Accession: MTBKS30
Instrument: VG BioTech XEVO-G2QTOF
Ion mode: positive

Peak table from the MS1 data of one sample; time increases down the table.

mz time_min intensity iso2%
130.051 9.64 2.0e2 -
163.038 9.64 1.9e2 -
156.988 9.64 1.3e2 -
195.992 9.65 1.7e2 -
140.998 9.65 1.7e2 -
141.983 9.65 3.0e2 -
156.991 9.66 1.9e2 -
171.150 9.66 1.6e2 -
163.033 9.66 1.7e2 -
158.962 9.66 1.5e2 -
153.130 9.66 1.3e2 -
186.984 9.67 2.8e2 -
255.230 9.67 2.2e2 -
188.958 9.67 1.9e2 -
99.511 9.67 1.4e2 -
354.417 9.67 3.9e2 -
114.017 9.67 1.9e2 -
169.978 9.68 1.4e2 -
165.985 9.68 1.4e2 -
190.958 9.69 1.8e2 -
149.932 9.69 1.6e2 -
102.033 9.69 1.4e2 -
147.931 9.71 2.5e2 -
94.044 9.71 2.4e2 -
110.020 9.71 2.0e2 -
255.233 9.72 2.9e2 -
140.993 9.72 2.4e2 -
284.912 9.72 2.1e2 -
148.061 9.72 1.6e2 -
174.955 9.72 1.4e2 -
131.533 9.73 3.2e2 -
147.928 9.73 1.6e2 -
182.960 9.73 1.5e2 -
91.006 9.73 1.4e2 -
283.261 9.74 1.3e2 -
158.959 9.74 2.9e2 -
163.040 9.74 2.8e2 -
141.983 9.74 2.3e2 -
279.229 9.75 2.5e2 -
354.406 9.75 2.2e2 -
143.958 9.76 1.5e2 -
281.241 9.76 1.5e2 -
223.987 9.76 2.6e2 -
94.045 9.76 1.6e2 -
153.129 9.76 1.5e2 -
112.522 9.76 1.5e2 -
112.517 9.77 2.3e2 -
279.231 9.77 2.1e2 -
186.981 9.77 3.6e2 -
148.061 9.77 1.7e2 -
281.248 9.78 1.9e2 -
163.038 9.78 2.5e2 -
224.161 9.78 1.8e2 -
188.955 9.78 1.7e2 -
140.995 9.79 2.6e2 -
110.020 9.79 1.9e2 -
141.981 9.80 2.3e2 -
99.513 9.80 1.5e2 -
284.909 9.80 2.4e2 -
156.992 9.80 1.9e2 -
283.259 9.80 1.4e2 -
454.293 9.81 2.3e2 -
354.419 9.81 1.4e2 -
186.979 9.81 5.4e2 -
160.984 9.82 1.5e2 -
255.229 9.82 2.9e2 -
186.982 9.82 3.4e2 -
94.043 9.82 1.7e2 -
454.286 9.83 2.6e2 -
101.070 9.83 1.5e2 -
281.250 9.83 2.6e2 -
277.179 9.84 1.8e2 -
283.263 9.84 1.3e2 -
284.914 9.84 2.1e2 -
132.531 9.84 1.9e2 -
148.061 9.85 1.9e2 -
454.298 9.85 1.8e2 -
141.979 9.85 1.8e2 -
149.927 9.85 1.7e2 -
91.502 9.86 3.2e2 -
279.234 9.86 3.1e2 -
186.986 9.86 2.2e2 -
140.994 9.89 2.9e2 -
141.987 9.89 1.4e2 -
182.963 9.89 1.6e2 -
130.047 9.90 1.9e2 -
109.522 9.90 1.8e2 -
112.520 9.90 2.6e2 -
223.989 9.90 3.8e2 -
143.957 9.91 1.7e2 -
171.149 9.91 1.9e2 -
185.990 9.91 1.8e2 -
147.931 9.92 2.3e2 -
148.058 9.92 2.2e2 -
156.988 9.92 2.1e2 -
158.959 9.92 1.8e2 -
283.261 9.92 1.7e2 -
156.991 9.92 2.4e2 -
182.959 9.92 1.7e2 -
354.407 9.92 1.6e2 -
223.991 9.93 2.0e2 -
94.045 9.93 1.6e2 -
158.964 9.93 1.5e2 -
141.981 9.94 1.6e2 -
130.052 9.94 1.9e2 -
188.960 9.94 1.3e2 -
131.534 9.95 2.4e2 -
143.960 9.95 1.9e2 -
101.069 9.95 1.6e2 -
110.021 9.96 1.8e2 -
284.907 9.96 2.4e2 -
182.961 9.96 1.7e2 -
163.034 9.96 1.8e2 -
147.934 9.96 1.4e2 -
158.985 9.97 2.2e2 -
148.060 9.97 2.0e2 -
91.505 9.98 3.0e2 -
148.055 9.98 1.8e2 -
149.930 9.98 1.8e2 -
106.088 9.98 1.4e2 -
279.235 9.98 2.6e2 -
147.928 9.99 1.4e2 -
91.502 10.00 2.6e2 -
141.983 10.00 3.1e2 -
286.901 10.00 1.3e2 -
106.084 10.00 1.4e2 -
99.512 10.00 1.3e2 -
195.994 10.01 1.5e2 -
256.920 10.01 1.4e2 -
281.244 10.02 2.3e2 -
141.980 10.03 2.9e2 -
190.959 10.03 2.5e2 -
112.518 10.03 3.7e2 -
147.931 10.03 1.6e2 -
149.023 10.06 5.3e2 -
186.980 10.06 4.8e2 -
91.505 10.06 4.2e2 -
131.535 10.06 3.2e2 -
94.045 10.06 2.2e2 -
142.120 10.06 1.4e2 -
171.150 10.06 1.4e2 -
156.989 10.07 2.3e2 -
151.036 10.07 1.8e2 -
91.502 10.07 4.4e2 -
178.989 10.07 2.1e2 -
381.082 10.07 1.5e2 -
101.072 10.07 1.4e2 -
114.016 10.07 1.4e2 -
190.955 10.08 2.5e2 -
163.033 10.08 1.9e2 -
143.959 10.08 1.4e2 -
131.533 10.08 2.6e2 -
140.991 10.08 1.3e2 -
163.040 10.08 2.8e2 -
182.961 10.08 2.1e2 -
279.227 10.08 2.0e2 -
115.963 10.09 1.4e2 -
158.963 10.09 1.4e2 -
255.233 10.10 1.9e2 -
160.981 10.10 1.7e2 -
283.261 10.10 4.0e2 -
317.112 10.10 2.8e2 -
158.985 10.10 1.5e2 -
94.045 10.10 2.1e2 -
279.160 10.11 3.6e2 -
286.904 10.11 1.3e2 -
106.086 10.12 1.9e2 -
85.076 10.12 1.8e2 -
317.107 10.12 1.5e2 -
91.505 10.13 2.8e2 -
256.914 10.13 1.4e2 -
140.996 10.14 3.0e2 -
195.995 10.14 1.9e2 -
163.038 10.14 3.2e2 -
148.062 10.15 2.1e2 -
149.931 10.15 1.5e2 -
188.962 10.16 3.0e2 -
139.990 10.16 4.5e2 -
151.037 10.16 1.5e2 -
148.057 10.16 1.4e2 -
142.121 10.16 1.3e2 -
279.231 10.16 2.1e2 -
267.268 10.16 2.0e2 -
141.987 10.16 1.7e2 -
102.127 10.16 1.3e2 -
255.231 10.17 3.0e2 -
130.049 10.17 2.8e2 -
190.957 10.17 1.4e2 -
140.991 10.18 1.6e2 -
147.932 10.18 1.4e2 -
153.130 10.18 1.3e2 -
99.513 10.18 1.7e2 -
381.076 10.19 1.9e2 -
182.960 10.19 1.5e2 -
160.983 10.19 1.8e2 -
284.905 10.20 1.9e2 -
255.235 10.20 1.8e2 -
151.034 10.20 1.7e2 -
171.150 10.20 1.6e2 -
195.989 10.20 1.5e2 -
113.017 10.21 4.3e2 -
186.987 10.21 1.9e2 -
158.961 10.21 1.5e2 -
223.988 10.23 4.2e2 -
94.045 10.23 4.1e2 -
185.990 10.23 1.6e2 -
102.033 10.23 1.5e2 -
381.084 10.23 1.4e2 -
149.931 10.24 2.0e2 -
106.088 10.24 1.6e2 -
178.989 10.24 1.4e2 -
186.979 10.25 4.5e2 -
101.071 10.25 2.2e2 -
148.058 10.26 2.2e2 -
281.249 10.26 1.4e2 -
158.986 10.26 1.5e2 -
156.988 10.27 3.1e2 -
190.955 10.27 2.8e2 -
132.532 10.27 1.4e2 -
141.979 10.27 1.8e2 -
174.956 10.27 1.6e2 -
281.244 10.28 1.8e2 -
195.991 10.28 1.5e2 -
286.905 10.28 1.3e2 -
112.519 10.29 3.6e2 -
110.020 10.29 2.2e2 -
131.535 10.29 2.3e2 -
279.233 10.29 1.3e2 -
321.220 10.30 1.5e2 -
284.903 10.30 1.3e2 -
284.267 10.31 1.6e2 -
158.984 10.31 1.5e2 -
381.076 10.31 1.4e2 -
151.037 10.31 2.3e2 -
143.959 10.31 1.3e2 -
268.082 10.31 1.9e2 -
101.073 10.31 1.7e2 -
106.085 10.31 1.3e2 -
153.125 10.32 1.3e2 -
94.045 10.32 2.9e2 -
163.038 10.32 4.0e2 -
91.506 10.32 2.0e2 -
165.982 10.32 1.4e2 -
297.239 10.33 1.7e2 -
90.507 10.33 3.8e2 -
114.015 10.33 1.4e2 -
284.271 10.34 2.4e2 -
156.988 10.34 2.6e2 -
163.043 10.35 1.9e2 -
149.930 10.35 1.6e2 -
186.985 10.36 4.3e2 -
190.958 10.36 2.0e2 -
284.912 10.36 2.8e2 -
153.960 10.36 1.4e2 -
281.243 10.36 1.4e2 -
195.995 10.37 2.2e2 -
140.992 10.37 1.6e2 -
171.147 10.37 1.4e2 -
94.045 10.37 2.2e2 -
142.123 10.37 1.7e2 -
223.989 10.38 4.0e2 -
160.094 10.38 1.7e2 -
131.536 10.38 2.8e2 -
147.932 10.38 2.1e2 -
85.076 10.38 2.0e2 -
190.955 10.38 1.9e2 -
165.981 10.38 1.5e2 -
284.908 10.42 2.0e2 -
140.992 10.42 1.6e2 -
141.983 10.42 3.5e2 -
132.531 10.42 2.4e2 -
171.150 10.42 1.4e2 -
149.024 10.43 1.7e2 -
110.023 10.43 1.6e2 -
381.080 10.43 1.4e2 -
114.017 10.43 1.4e2 -
186.982 10.43 5.0e2 -
178.993 10.43 2.0e2 -
112.521 10.44 2.9e2 -
148.060 10.44 3.0e2 -
546.400 10.44 2.0e2 -
131.533 10.45 3.1e2 -
130.047 10.45 2.7e2 -
142.990 10.45 1.4e2 -
182.962 10.45 2.3e2 -
132.530 10.46 1.7e2 -
284.905 10.46 2.2e2 -
173.132 10.47 4.7e2 -
130.049 10.47 2.6e2 -
112.519 10.47 4.1e2 -
106.085 10.47 1.5e2 -
297.240 10.47 1.4e2 -
255.228 10.48 1.9e2 -
449.103 10.48 1.4e2 -
141.001 10.48 1.4e2 -
158.962 10.48 1.3e2 -
153.129 10.49 1.5e2 -
195.993 10.49 1.5e2 -
281.245 10.49 1.9e2 -
301.217 10.49 3.1e2 -
102.127 10.49 1.8e2 -
255.211 10.50 3.1e2 -
182.963 10.50 2.7e2 -
186.988 10.50 1.7e2 -
110.021 10.51 2.2e2 -
160.980 10.51 1.6e2 -
147.932 10.51 2.0e2 -
281.248 10.51 2.0e2 -
130.053 10.51 1.7e2 -
207.161 10.51 1.5e2 -
284.909 10.51 4.2e2 -
148.060 10.52 2.4e2 -
156.990 10.52 2.5e2 -
149.929 10.52 1.9e2 -
355.107 10.53 1.4e2 -
267.267 10.53 2.1e2 -
171.149 10.53 1.6e2 -
284.267 10.53 1.3e2 -
188.958 10.53 2.1e2 -
149.023 10.53 1.6e2 -
102.131 10.54 1.6e2 -
186.981 10.55 3.8e2 -
223.990 10.55 4.1e2 -
267.264 10.56 2.4e2 -
149.929 10.56 2.0e2 -
190.956 10.58 2.4e2 -
111.116 10.58 1.3e2 -
163.040 10.59 3.7e2 -
284.267 10.59 1.5e2 -
255.231 10.60 2.6e2 -
286.912 10.60 1.6e2 -
141.987 10.60 2.6e2 -
281.249 10.60 1.6e2 -
256.919 10.60 1.4e2 -
163.038 10.61 3.0e2 -
110.020 10.61 3.0e2 -
140.995 10.61 2.2e2 -
186.984 10.61 3.5e2 -
85.076 10.61 2.3e2 -
178.989 10.61 1.5e2 -
186.976 10.62 2.0e2 -
186.982 10.63 4.1e2 -
199.167 10.63 1.7e2 -
182.961 10.63 3.0e2 -
267.267 10.64 2.6e2 -
284.260 10.64 1.5e2 -
91.503 10.64 3.3e2 -
99.512 10.64 1.8e2 -
223.991 10.65 5.3e2 -
188.959 10.65 2.8e2 -
106.088 10.65 1.3e2 -
102.127 10.65 1.4e2 -
113.017 10.66 4.0e2 -
140.998 10.66 2.4e2 -
284.268 10.66 1.9e2 -
147.930 10.66 1.6e2 -
255.234 10.66 2.2e2 -
174.959 10.67 1.4e2 -
112.519 10.67 3.3e2 -
140.993 10.67 2.4e2 -
147.932 10.67 2.8e2 -
190.960 10.67 1.7e2 -
186.976 10.68 2.4e2 -
174.955 10.68 2.1e2 -
132.531 10.69 1.6e2 -
286.899 10.69 1.9e2 -
110.020 10.69 1.5e2 -
130.048 10.69 1.4e2 -
101.070 10.70 1.5e2 -
160.983 10.71 1.6e2 -
141.983 10.71 3.2e2 -
132.530 10.71 2.3e2 -
156.990 10.71 2.4e2 -
114.015 10.71 1.4e2 -
195.994 10.72 1.7e2 -
153.137 10.72 1.4e2 -
91.503 10.72 3.4e2 -
223.987 10.72 2.9e2 -
188.961 10.72 1.7e2 -
186.983 10.73 4.3e2 -
153.129 10.73 1.6e2 -
354.417 10.73 1.4e2 -
131.533 10.73 2.8e2 -
114.019 10.73 1.5e2 -
140.995 10.76 2.1e2 -
297.246 10.76 1.4e2 -
163.038 10.76 2.1e2 -
141.000 10.77 1.4e2 -
99.513 10.77 1.3e2 -
113.016 10.77 5.2e2 -
223.990 10.77 2.3e2 -
171.149 10.77 2.0e2 -
91.505 10.78 2.2e2 -
354.417 10.78 1.4e2 -
354.405 10.78 2.0e2 -
186.987 10.78 1.8e2 -
255.229 10.79 3.3e2 -
149.022 10.79 1.5e2 -
190.962 10.79 1.6e2 -
256.915 10.79 1.5e2 -
